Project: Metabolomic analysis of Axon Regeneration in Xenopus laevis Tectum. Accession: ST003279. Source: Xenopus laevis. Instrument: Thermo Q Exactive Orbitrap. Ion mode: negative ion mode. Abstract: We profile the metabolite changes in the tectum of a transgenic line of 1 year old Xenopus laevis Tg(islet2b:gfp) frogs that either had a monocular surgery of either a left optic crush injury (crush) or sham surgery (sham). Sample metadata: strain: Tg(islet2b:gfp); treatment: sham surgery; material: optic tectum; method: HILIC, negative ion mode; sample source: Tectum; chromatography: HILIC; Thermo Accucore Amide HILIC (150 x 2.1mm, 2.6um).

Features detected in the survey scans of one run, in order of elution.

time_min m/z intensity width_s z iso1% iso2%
4.57 172.0906 7.6e4 7 - - -
4.57 203.8442 7.4e4 14 - - -
4.57 90.9994 7.2e4 9 - - -
4.57 107.9928 6.9e4 6 - - -
4.57 91.0144 6.8e4 6 - - -
4.57 215.1382 6.7e4 8 - - -
4.57 91.0262 6.1e4 6 - - -
4.57 437.6879 6.0e4 6 - - -
4.57 180.9727 5.5e4 9 - - -
4.57 90.9909 5.3e4 14 - - -
4.57 236.0961 5.2e4 9 - - -
4.57 195.8058 5.0e4 8 - - -
4.57 238.8584 4.8e4 9 - - -
4.57 91.0152 4.8e4 7 - - -
4.57 163.8463 4.8e4 12 - - -
4.57 105.9594 4.2e4 10 - - -
4.57 90.9868 4.1e4 9 - - -
4.57 128.8771 4.0e4 18 - - -
4.57 91.0272 3.9e4 10 - - -
4.57 240.8555 3.7e4 6 - - -
4.57 209.0615 3.1e4 13 - - -
4.57 184.8861 2.9e4 7 - - -
4.57 121.0133 2.4e4 12 - - -
4.57 197.8158 2.3e4 9 - - -
4.57 267.8484 2.2e4 10 - - -
4.57 90.9331 2.1e4 15 - - -
4.57 190.8582 2.1e4 8 - - -
4.57 141.8673 2.0e4 10 - - -
4.57 90.9526 1.8e4 10 - - -
4.57 789.5096 1.5e4 10 - - -
4.57 183.9199 1.2e4 10 - - -
4.57 237.8614 9.5e3 8 - - -
4.58 75.0075 5.6e4 25 - - -
4.58 87.7235 1.3e4 24 - - -
4.60 246.1251 8.7e4 9 - - -
4.60 135.0749 8.2e4 21 - - -
4.60 177.8443 7.8e4 6 - - -
4.60 211.8307 4.8e4 12 - - -
4.60 126.9350 3.3e4 50 - - -
4.60 326.8305 3.2e4 6 - - -
